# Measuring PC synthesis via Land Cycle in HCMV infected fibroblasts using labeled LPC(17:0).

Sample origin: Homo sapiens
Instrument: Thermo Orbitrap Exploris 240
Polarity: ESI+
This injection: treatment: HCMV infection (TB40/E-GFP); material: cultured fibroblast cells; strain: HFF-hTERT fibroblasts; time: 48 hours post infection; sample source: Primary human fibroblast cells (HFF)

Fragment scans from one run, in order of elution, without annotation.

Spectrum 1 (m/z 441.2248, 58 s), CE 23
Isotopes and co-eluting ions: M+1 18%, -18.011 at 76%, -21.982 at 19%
<peaks>
441.224  1.00
113.934  0.05
347.160  0.04
316.801  0.04
88.978  0.04
418.014  0.04
362.100  0.04
189.195  0.03
174.197  0.03
196.895  0.03
63.087  0.03
</peaks>

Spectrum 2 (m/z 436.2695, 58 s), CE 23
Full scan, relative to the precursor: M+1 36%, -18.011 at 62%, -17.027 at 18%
<peaks>
228.965  1.00
351.005  0.65
253.088  0.51
56.966  0.48
88.978  0.44
279.739  0.44
219.772  0.42
87.014  0.42
197.011  0.42
110.861  0.40
69.901  0.38
270.069  0.38
256.890  0.38
</peaks>

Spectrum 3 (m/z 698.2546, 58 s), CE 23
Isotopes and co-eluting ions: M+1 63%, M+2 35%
<peaks>
228.959  1.00
228.974  0.52
170.941  0.30
428.400  0.29
170.854  0.28
448.934  0.28
203.939  0.28
198.992  0.27
242.247  0.25
</peaks>

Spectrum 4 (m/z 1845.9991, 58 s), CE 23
<peaks>
228.960  1.00
187.969  0.50
237.199  0.48
1560.252  0.48
164.693  0.41
243.990  0.40
</peaks>

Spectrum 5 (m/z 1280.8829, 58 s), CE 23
<peaks>
624.433  1.00
274.255  1.00
525.533  1.00
322.312  0.89
168.214  0.85
225.758  0.80
358.206  0.79
302.189  0.75
</peaks>

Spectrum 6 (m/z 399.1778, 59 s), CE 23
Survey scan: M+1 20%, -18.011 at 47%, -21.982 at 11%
<peaks>
399.177  1.00
228.970  0.04
55.953  0.02
59.925  0.02
121.049  0.02
</peaks>

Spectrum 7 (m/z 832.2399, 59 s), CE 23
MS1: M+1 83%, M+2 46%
<peaks>
355.070  1.00
299.062  0.39
228.962  0.34
429.090  0.23
221.085  0.18
359.028  0.11
503.107  0.10
281.051  0.10
328.832  0.09
88.978  0.09
375.339  0.09
202.844  0.08
605.239  0.08
</peaks>

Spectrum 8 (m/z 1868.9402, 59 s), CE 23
<peaks>
197.186  1.00
1355.594  0.86
509.597  0.85
187.677  0.81
1176.798  0.79
222.139  0.75
261.766  0.71
</peaks>

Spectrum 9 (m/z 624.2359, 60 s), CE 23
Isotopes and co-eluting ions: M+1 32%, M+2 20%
<peaks>
178.835  1.00
116.927  0.99
197.959  0.96
609.290  0.90
</peaks>

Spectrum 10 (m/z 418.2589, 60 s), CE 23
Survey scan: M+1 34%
<peaks>
80.142  1.00
177.574  0.99
54.497  0.98
129.632  0.98
130.610  0.97
185.374  0.93
69.205  0.93
91.689  0.92
98.577  0.90
56.455  0.88
53.504  0.88
63.397  0.86
88.146  0.86
357.122  0.85
357.921  0.84
87.294  0.83
</peaks>

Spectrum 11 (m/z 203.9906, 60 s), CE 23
<peaks>
203.991  1.00
114.861  0.16
</peaks>

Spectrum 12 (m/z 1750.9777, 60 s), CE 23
<peaks>
202.066  1.00
817.942  0.58
1453.565  0.53
1053.750  0.52
459.721  0.49
914.978  0.49
171.747  0.49
279.940  0.48
158.806  0.47
240.851  0.46
581.686  0.45
255.919  0.45
506.155  0.43
</peaks>

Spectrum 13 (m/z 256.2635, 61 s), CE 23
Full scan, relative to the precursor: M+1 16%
<peaks>
256.263  1.00
50.942  0.01
</peaks>

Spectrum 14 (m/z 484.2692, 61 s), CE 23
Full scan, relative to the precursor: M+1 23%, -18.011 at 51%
<peaks>
484.274  1.00
228.968  0.40
218.933  0.32
79.961  0.26
</peaks>

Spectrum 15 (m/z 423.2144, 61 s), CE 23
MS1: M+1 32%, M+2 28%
<peaks>
423.214  1.00
228.967  0.08
113.075  0.07
150.097  0.06
78.942  0.06
67.038  0.06
</peaks>

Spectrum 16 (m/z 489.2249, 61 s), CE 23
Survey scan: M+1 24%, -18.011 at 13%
<peaks>
489.225  1.00
88.978  0.07
385.325  0.06
365.334  0.06
125.930  0.06
478.718  0.05
162.208  0.05
456.017  0.05
404.821  0.05
</peaks>

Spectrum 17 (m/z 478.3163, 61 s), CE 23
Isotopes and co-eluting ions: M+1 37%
<peaks>
202.078  1.00
228.966  0.19
270.802  0.17
295.151  0.16
195.953  0.15
153.009  0.14
307.086  0.14
64.978  0.14
256.858  0.14
286.225  0.13
</peaks>

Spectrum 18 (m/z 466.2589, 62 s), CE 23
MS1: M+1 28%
<peaks>
202.077  1.00
228.963  0.26
325.903  0.24
182.959  0.24
50.895  0.20
393.827  0.19
</peaks>

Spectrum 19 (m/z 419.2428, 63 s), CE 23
<peaks>
202.078  1.00
370.955  0.25
136.031  0.22
298.297  0.22
199.243  0.20
276.343  0.19
</peaks>

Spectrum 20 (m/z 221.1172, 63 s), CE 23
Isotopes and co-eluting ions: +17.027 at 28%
<peaks>
221.117  1.00
202.078  0.22
90.977  0.15
54.056  0.04
203.151  0.04
76.936  0.04
</peaks>

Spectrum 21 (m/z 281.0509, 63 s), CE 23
<peaks>
202.078  1.00
281.051  0.44
169.168  0.17
151.941  0.16
129.947  0.16
</peaks>

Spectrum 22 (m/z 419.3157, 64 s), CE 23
<peaks>
104.106  1.00
228.962  0.98
113.888  0.97
53.037  0.95
273.141  0.91
54.042  0.87
339.972  0.84
274.122  0.83
187.140  0.82
248.005  0.79
244.192  0.77
69.065  0.73
</peaks>

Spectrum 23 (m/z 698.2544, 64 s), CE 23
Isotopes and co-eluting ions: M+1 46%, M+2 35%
<peaks>
228.962  1.00
575.954  0.39
180.968  0.36
595.234  0.36
282.868  0.33
299.315  0.32
</peaks>

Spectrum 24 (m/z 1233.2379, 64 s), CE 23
<peaks>
835.273  1.00
312.258  0.93
679.224  0.93
999.208  0.91
146.115  0.90
211.133  0.90
176.829  0.89
187.021  0.89
400.273  0.86
193.777  0.86
204.221  0.85
</peaks>

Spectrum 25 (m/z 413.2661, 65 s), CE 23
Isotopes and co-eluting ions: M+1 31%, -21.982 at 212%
<peaks>
413.266  1.00
114.091  0.15
57.926  0.15
365.717  0.14
</peaks>

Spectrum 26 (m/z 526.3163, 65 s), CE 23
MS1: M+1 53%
<peaks>
228.968  1.00
101.107  0.91
170.862  0.86
252.285  0.86
379.369  0.85
477.697  0.82
464.015  0.77
326.119  0.76
</peaks>

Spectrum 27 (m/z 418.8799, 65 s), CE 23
<peaks>
338.695  1.00
404.631  0.96
55.794  0.89
51.102  0.87
52.785  0.84
219.713  0.83
76.457  0.82
88.744  0.81
</peaks>

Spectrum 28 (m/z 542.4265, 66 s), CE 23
<peaks>
228.969  1.00
69.965  0.88
122.978  0.87
122.984  0.85
61.964  0.84
417.428  0.81
322.157  0.74
64.978  0.65
</peaks>

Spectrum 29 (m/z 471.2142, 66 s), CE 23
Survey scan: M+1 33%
<peaks>
471.215  1.00
89.979  0.14
400.043  0.14
190.146  0.13
160.091  0.12
</peaks>

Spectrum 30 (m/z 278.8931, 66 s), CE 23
<peaks>
251.120  1.00
145.836  0.78
163.798  0.78
136.148  0.77
59.965  0.69
</peaks>

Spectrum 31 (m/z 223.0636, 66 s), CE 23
<peaks>
223.064  1.00
71.898  0.14
130.887  0.14
180.124  0.14
69.091  0.13
105.987  0.12
</peaks>

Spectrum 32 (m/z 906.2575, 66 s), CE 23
<peaks>
355.071  1.00
429.091  0.77
228.967  0.77
139.826  0.74
479.087  0.64
787.724  0.61
444.417  0.59
</peaks>

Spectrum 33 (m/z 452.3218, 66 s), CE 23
<peaks>
245.994  1.00
438.178  0.98
134.918  0.93
394.735  0.87
</peaks>

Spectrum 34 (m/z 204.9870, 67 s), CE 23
<peaks>
204.987  1.00
88.978  0.13
78.944  0.11
58.976  0.11
73.998  0.10
179.000  0.10
155.945  0.10
49.074  0.10
</peaks>

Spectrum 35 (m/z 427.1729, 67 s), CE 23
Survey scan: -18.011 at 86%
<peaks>
427.173  1.00
103.042  0.20
200.228  0.18
91.097  0.18
190.094  0.18
83.067  0.17
</peaks>

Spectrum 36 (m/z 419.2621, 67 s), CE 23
<peaks>
202.089  1.00
228.964  0.76
285.952  0.59
360.196  0.56
351.797  0.54
114.870  0.50
88.978  0.48
404.978  0.48
92.990  0.47
225.004  0.45
</peaks>

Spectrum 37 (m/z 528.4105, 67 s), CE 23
<peaks>
117.122  1.00
351.090  0.85
228.966  0.83
187.122  0.81
65.939  0.70
</peaks>

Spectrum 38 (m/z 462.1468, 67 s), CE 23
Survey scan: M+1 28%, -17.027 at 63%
<peaks>
88.978  1.00
82.866  0.88
236.114  0.86
384.378  0.83
433.346  0.83
</peaks>

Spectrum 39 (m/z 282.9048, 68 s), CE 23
<peaks>
133.082  1.00
228.971  0.95
237.140  0.95
58.968  0.83
143.054  0.81
</peaks>

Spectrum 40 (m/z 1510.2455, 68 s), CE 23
<peaks>
239.455  1.00
478.016  0.99
190.894  0.95
305.937  0.93
166.567  0.87
</peaks>

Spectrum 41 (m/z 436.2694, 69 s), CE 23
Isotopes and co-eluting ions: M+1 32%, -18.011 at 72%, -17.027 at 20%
<peaks>
179.083  1.00
228.962  0.91
189.832  0.84
244.247  0.82
109.958  0.77
</peaks>

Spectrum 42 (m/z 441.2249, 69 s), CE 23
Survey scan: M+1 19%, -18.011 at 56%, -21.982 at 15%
<peaks>
441.224  1.00
202.089  0.06
228.968  0.04
107.925  0.03
</peaks>

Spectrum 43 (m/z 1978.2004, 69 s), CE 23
<peaks>
228.959  1.00
228.971  0.95
328.670  0.73
432.570  0.73
357.752  0.71
241.497  0.71
796.286  0.70
860.481  0.69
434.790  0.68
</peaks>

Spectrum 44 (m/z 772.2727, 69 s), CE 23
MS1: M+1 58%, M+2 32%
<peaks>
202.089  1.00
80.948  0.95
250.195  0.64
88.978  0.64
331.706  0.61
</peaks>

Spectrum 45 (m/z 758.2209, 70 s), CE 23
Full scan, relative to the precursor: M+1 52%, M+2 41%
<peaks>
299.062  1.00
429.089  0.72
503.108  0.55
415.037  0.53
355.070  0.50
281.051  0.44
359.028  0.35
221.084  0.27
239.096  0.19
341.018  0.15
149.045  0.12
225.043  0.10
202.089  0.08
295.104  0.06
136.095  0.06
80.948  0.06
259.137  0.06
88.978  0.05
565.386  0.05
364.365  0.05
168.099  0.05
</peaks>

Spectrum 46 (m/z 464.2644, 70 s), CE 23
<peaks>
100.886  1.00
354.977  0.99
182.753  0.98
96.139  0.98
142.537  0.94
75.826  0.88
410.784  0.86
74.401  0.83
135.300  0.82
55.394  0.80
</peaks>

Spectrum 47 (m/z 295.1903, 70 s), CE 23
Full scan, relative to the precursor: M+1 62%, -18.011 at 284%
<peaks>
265.256  1.00
203.795  0.98
52.231  0.93
100.362  0.90
53.459  0.89
51.497  0.80
148.784  0.80
</peaks>

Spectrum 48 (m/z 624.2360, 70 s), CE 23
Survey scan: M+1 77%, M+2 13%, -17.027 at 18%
<peaks>
228.969  1.00
355.058  0.59
135.085  0.59
559.771  0.55
562.043  0.51
110.850  0.47
</peaks>

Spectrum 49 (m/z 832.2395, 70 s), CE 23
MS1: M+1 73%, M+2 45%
<peaks>
355.070  1.00
299.062  0.29
415.036  0.21
239.095  0.18
429.087  0.14
281.051  0.14
395.800  0.12
793.625  0.11
162.043  0.10
95.898  0.10
318.154  0.09
233.222  0.09
224.904  0.09
185.202  0.08
</peaks>

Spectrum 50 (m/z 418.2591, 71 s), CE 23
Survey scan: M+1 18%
<peaks>
185.120  1.00
127.143  0.89
119.051  0.88
59.004  0.88
78.103  0.78
</peaks>

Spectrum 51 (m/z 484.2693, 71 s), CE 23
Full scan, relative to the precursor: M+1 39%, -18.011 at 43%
<peaks>
484.276  1.00
202.089  0.39
456.312  0.24
247.842  0.21
87.070  0.19
304.333  0.19
</peaks>

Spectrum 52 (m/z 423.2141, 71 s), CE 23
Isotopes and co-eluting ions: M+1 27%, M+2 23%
<peaks>
423.214  1.00
88.978  0.06
167.372  0.06
136.808  0.06
82.164  0.05
51.774  0.05
328.366  0.05
83.279  0.05
</peaks>

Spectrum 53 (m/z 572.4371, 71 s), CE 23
<peaks>
509.198  1.00
376.029  0.92
110.009  0.90
74.474  0.90
123.300  0.85
79.850  0.84
64.400  0.83
</peaks>

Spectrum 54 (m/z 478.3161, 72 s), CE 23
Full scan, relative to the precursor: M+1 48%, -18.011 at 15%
<peaks>
62.958  1.00
237.841  0.91
139.101  0.85
374.741  0.78
201.766  0.77
126.073  0.71
</peaks>

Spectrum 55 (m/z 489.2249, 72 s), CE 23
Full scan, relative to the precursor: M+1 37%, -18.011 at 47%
<peaks>
489.225  1.00
393.900  0.07
228.969  0.06
56.059  0.06
305.888  0.06
118.050  0.06
194.091  0.06
</peaks>

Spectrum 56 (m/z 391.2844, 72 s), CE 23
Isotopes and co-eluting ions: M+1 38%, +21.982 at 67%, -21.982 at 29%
<peaks>
228.966  1.00
219.249  0.98
368.666  0.82
61.943  0.80
100.929  0.76
</peaks>

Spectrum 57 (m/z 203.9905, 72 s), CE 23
<peaks>
203.991  1.00
88.978  0.26
167.175  0.16
</peaks>

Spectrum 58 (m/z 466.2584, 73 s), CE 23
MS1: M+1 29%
<peaks>
228.966  1.00
420.996  0.21
362.334  0.21
85.887  0.21
184.007  0.19
121.004  0.18
</peaks>

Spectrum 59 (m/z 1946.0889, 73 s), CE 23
<peaks>
396.605  1.00
274.191  0.90
506.219  0.88
940.386  0.86
165.730  0.86
889.917  0.86
572.368  0.78
183.960  0.76
150.089  0.66
</peaks>

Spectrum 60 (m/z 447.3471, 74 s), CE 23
<peaks>
202.090  1.00
429.146  0.64
215.139  0.51
100.117  0.51
151.157  0.50
85.978  0.49
55.017  0.47
</peaks>

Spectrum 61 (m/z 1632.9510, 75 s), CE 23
<peaks>
970.473  1.00
166.153  0.97
793.810  0.92
158.619  0.84
204.252  0.83
</peaks>

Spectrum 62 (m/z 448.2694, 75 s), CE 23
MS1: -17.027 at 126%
<peaks>
65.688  1.00
333.024  0.93
230.699  0.93
250.926  0.88
342.788  0.82
182.486  0.81
105.375  0.81
</peaks>

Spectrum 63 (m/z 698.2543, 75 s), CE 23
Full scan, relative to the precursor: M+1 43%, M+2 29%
<peaks>
88.978  1.00
369.122  0.99
239.095  0.98
151.962  0.78
492.793  0.72
587.395  0.70
76.988  0.68
</peaks>
